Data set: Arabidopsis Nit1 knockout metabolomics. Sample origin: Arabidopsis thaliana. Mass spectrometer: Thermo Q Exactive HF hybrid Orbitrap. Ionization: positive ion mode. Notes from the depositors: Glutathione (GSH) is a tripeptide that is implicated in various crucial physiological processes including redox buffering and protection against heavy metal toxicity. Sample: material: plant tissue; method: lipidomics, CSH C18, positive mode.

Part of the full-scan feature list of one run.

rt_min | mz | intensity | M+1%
8.33 | 587.5560 | 7.7e5 | -
8.33 | 145.1014 | 7.2e5 | -
8.34 | 179.4203 | 5.3e6 | -
8.34 | 203.1797 | 4.9e6 | 10
8.34 | 395.3679 | 4.8e6 | -
8.34 | 463.4305 | 4.6e6 | 33
8.34 | 259.2425 | 4.5e6 | -
8.34 | 273.2580 | 4.4e6 | 19
8.34 | 599.5554 | 3.8e6 | 58
8.34 | 231.2110 | 3.6e6 | -
8.34 | 163.1483 | 3.4e6 | -
8.34 | 285.2581 | 3.3e6 | 14
8.34 | 421.3832 | 3.0e6 | 27
8.34 | 325.2893 | 2.9e6 | 26
8.34 | 743.6823 | 2.8e6 | -
8.34 | 449.4148 | 2.7e6 | 40
8.34 | 313.2893 | 2.5e6 | 32
8.34 | 271.2424 | 2.5e6 | 15
8.34 | 257.2267 | 2.4e6 | 15
8.34 | 161.1327 | 2.3e6 | -
8.34 | 457.3836 | 2.2e6 | 23
8.34 | 353.3208 | 2.2e6 | -
8.34 | 475.4307 | 2.0e6 | 26
8.34 | 461.4148 | 1.9e6 | 46
8.34 | 219.2110 | 1.8e6 | -
8.34 | 260.2459 | 1.6e6 | -
8.34 | 299.2738 | 1.6e6 | -
8.34 | 170.4054 | 1.5e6 | -
8.34 | 229.1954 | 1.3e6 | -
8.34 | 243.2111 | 1.1e6 | -
8.34 | 394.3556 | 1.0e6 | -
8.34 | 717.3259 | 9.7e5 | -
8.34 | 247.2425 | 8.9e5 | -
8.34 | 164.1517 | 8.7e5 | -
8.34 | 517.4776 | 8.7e5 | 37
8.34 | 151.1483 | 8.7e5 | -
8.34 | 329.3210 | 8.4e5 | -
8.34 | 170.4098 | 8.2e5 | -
8.34 | 503.4619 | 7.7e5 | -
8.34 | 682.6025 | 5.5e5 | -
8.34 | 491.4617 | 1.8e6 | -
8.34 | 863.6739 | 1.5e6 | 72
8.34 | 744.7015 | 1.5e6 | -
8.34 | 304.2113 | 1.3e6 | -
8.34 | 435.3990 | 1.1e6 | -
8.35 | 245.2267 | 3.1e6 | 28
8.35 | 721.9795 | 1.9e6 | -
8.35 | 261.2581 | 9.4e5 | -
8.36 | 532.4966 | 1.8e6 | -
8.36 | 156.1134 | 1.4e6 | -
8.36 | 200.0742 | 1.1e6 | -
8.36 | 750.6280 | 1.0e6 | -
8.36 | 304.2069 | 9.1e5 | -
8.36 | 190.1674 | 8.9e5 | -
8.36 | 180.4080 | 6.7e5 | -
8.37 | 737.6003 | 3.9e6 | 61
8.37 | 180.4033 | 1.1e6 | -
8.37 | 698.5893 | 2.0e6 | 49
8.37 | 779.5846 | 1.4e6 | -
8.37 | 681.5644 | 9.2e5 | -
8.37 | 817.6123 | 7.0e5 | -
8.38 | 812.6556 | 1.3e6 | 61
8.38 | 304.2154 | 7.3e5 | -
8.39 | 1053.3572 | 8.2e5 | -
8.39 | 981.3261 | 2.6e6 | -
8.41 | 245.5731 | 2.0e6 | 30
8.41 | 245.8148 | 1.9e6 | 17
8.41 | 1051.3594 | 1.4e6 | 75
8.41 | 293.2113 | 6.7e5 | -
8.41 | 245.0654 | 3.5e6 | -
8.41 | 245.3154 | 3.3e6 | -
8.41 | 245.5651 | 3.2e6 | 31
8.41 | 1008.2931 | 2.7e6 | 80
8.41 | 1007.2903 | 2.5e6 | -
8.41 | 1032.2915 | 2.4e6 | 88
8.41 | 1031.2901 | 2.2e6 | -
8.41 | 245.0735 | 2.2e6 | -
8.41 | 245.3235 | 2.0e6 | -
8.41 | 965.2558 | 1.3e6 | 87
8.41 | 245.8229 | 1.1e6 | -
8.42 | 131.1626 | 2.3e6 | -
8.42 | 719.6113 | 1.7e6 | 43
8.42 | 209.0811 | 1.2e6 | -
8.42 | 679.6184 | 1.1e6 | 58
8.42 | 741.6166 | 6.2e5 | -
8.43 | 216.9231 | 5.5e5 | -
8.45 | 697.6296 | 2.3e6 | 54
8.45 | 742.6877 | 6.3e5 | -
8.46 | 658.6145 | 1.2e6 | 44
8.47 | 638.5877 | 6.4e5 | -
8.48 | 696.6876 | 1.9e6 | 48
8.48 | 951.7385 | 1.4e6 | 65
8.48 | 216.1545 | 1.3e6 | 17
8.48 | 746.6824 | 1.2e6 | 60
8.48 | 214.1013 | 1.1e6 | -
8.48 | 216.4052 | 8.8e5 | -
8.48 | 216.1611 | 8.1e5 | 17
8.48 | 902.5890 | 7.7e5 | 51
8.50 | 219.0478 | 7.5e5 | -
8.50 | 141.0006 | 4.5e6 | -
8.50 | 660.6301 | 8.2e5 | 45
8.52 | 795.6301 | 3.3e6 | 64
8.52 | 295.2274 | 7.6e5 | -
8.53 | 817.6120 | 3.0e6 | 62
8.53 | 214.1014 | 1.3e6 | -
8.53 | 840.6879 | 7.2e5 | 86
8.53 | 911.6536 | 6.7e5 | 65
8.53 | 800.7293 | 3.0e6 | 62
8.54 | 666.5834 | 2.9e6 | 34
8.54 | 240.2689 | 2.5e6 | 16
8.54 | 918.7560 | 1.1e6 | 64
8.54 | 805.6851 | 7.7e5 | 57
8.54 | 676.6044 | 7.6e5 | -
8.54 | 436.3427 | 7.2e5 | -
8.54 | 677.6065 | 6.4e5 | -
8.56 | 836.7294 | 1.5e6 | 58
8.58 | 597.4887 | 9.6e5 | 36
8.58 | 599.5044 | 8.2e5 | 49
8.59 | 214.0778 | 1.5e6 | -
8.59 | 159.0305 | 8.9e5 | -
8.60 | 214.1018 | 1.2e6 | -
8.61 | 766.6512 | 3.2e6 | 58
8.62 | 324.2174 | 2.4e6 | 21
8.62 | 710.6460 | 1.8e6 | 55
8.62 | 747.6091 | 9.0e5 | 72
8.62 | 413.2668 | 1.5e6 | -
8.62 | 715.6018 | 1.2e6 | 47
8.62 | 398.3870 | 6.4e5 | 11
8.62 | 626.5889 | 5.9e5 | 39
8.63 | 941.6531 | 7.6e5 | 65
8.63 | 214.0804 | 1.4e6 | -
8.63 | 395.3678 | 9.9e5 | 36
8.64 | 397.3836 | 1.8e6 | -
8.65 | 712.6613 | 1.3e6 | 51
8.65 | 1015.8102 | 6.2e5 | -
8.66 | 675.5894 | 1.1e6 | 52
8.66 | 681.6349 | 8.9e5 | 56
8.66 | 721.6275 | 6.2e5 | 55
8.67 | 163.1331 | 1.9e6 | -
8.68 | 792.6122 | 1.6e6 | 61
8.68 | 670.6359 | 1.3e6 | 43
8.68 | 1041.2835 | 1.0e6 | 84
8.68 | 1040.2839 | 9.6e5 | -
8.68 | 635.5981 | 7.0e5 | 56
8.69 | 439.3940 | 4.4e6 | 32
8.69 | 421.3834 | 3.3e6 | 38
8.69 | 739.6014 | 3.0e6 | 54
8.69 | 1016.8462 | 2.8e6 | 87
8.69 | 383.3678 | 6.2e5 | 30
8.70 | 277.2166 | 8.0e5 | 28
8.70 | 718.6849 | 3.9e6 | 42
8.70 | 750.6311 | 3.6e6 | -
8.70 | 734.6460 | 3.2e6 | 48
8.70 | 749.6239 | 1.4e6 | -
8.70 | 192.1631 | 1.1e6 | 18
8.70 | 423.4002 | 9.4e5 | 34
8.70 | 533.4364 | 8.9e5 | 47
8.70 | 1010.8549 | 8.0e5 | 71
8.70 | 669.5614 | 7.6e5 | 51
8.70 | 192.1688 | 7.1e5 | 17
8.70 | 477.4463 | 6.6e5 | 49
8.70 | 192.4140 | 6.5e5 | -
8.70 | 795.6767 | 6.1e5 | 42
8.70 | 784.5494 | 5.7e5 | 53
8.70 | 491.3893 | 5.6e5 | -
8.71 | 191.1069 | 2.3e6 | 11
8.71 | 151.0756 | 1.4e6 | 13
8.71 | 295.2273 | 1.3e6 | 19
8.71 | 601.4989 | 9.9e5 | 43
8.71 | 397.3107 | 8.2e5 | 31
8.71 | 205.1226 | 8.0e5 | -
8.71 | 395.2951 | 7.9e5 | 34
8.71 | 465.3738 | 6.6e5 | -
8.72 | 831.5805 | 5.8e5 | -
8.73 | 920.3125 | 2.0e6 | 93
8.73 | 772.6141 | 2.0e6 | -
8.73 | 789.5950 | 1.7e6 | 61
8.73 | 633.5980 | 8.5e5 | 53
8.73 | 783.7029 | 7.4e5 | -
8.73 | 479.3933 | 6.7e5 | -
8.74 | 209.0811 | 1.3e6 | 13
8.74 | 880.6286 | 1.2e6 | 54
8.74 | 691.6036 | 7.5e5 | 58
8.75 | 639.5122 | 2.0e6 | 43
8.75 | 704.6352 | 1.7e6 | 52
8.75 | 409.3835 | 1.6e6 | 30
8.75 | 675.5856 | 1.6e6 | 39
8.75 | 415.4305 | 1.2e6 | 32
8.75 | 634.5567 | 1.1e6 | 47
8.75 | 709.5907 | 9.5e5 | 53
8.75 | 863.6216 | 6.7e5 | -
8.75 | 758.0022 | 6.1e5 | 126
8.76 | 636.6453 | 3.1e6 | 44
8.76 | 367.3364 | 1.9e6 | 28
8.76 | 216.0948 | 1.0e6 | -
8.77 | 862.6182 | 1.2e6 | -
8.78 | 214.1021 | 1.1e6 | -
8.78 | 680.5986 | 1.1e6 | 42
8.79 | 637.5564 | 6.7e5 | 47
8.79 | 131.1630 | 1.8e6 | -
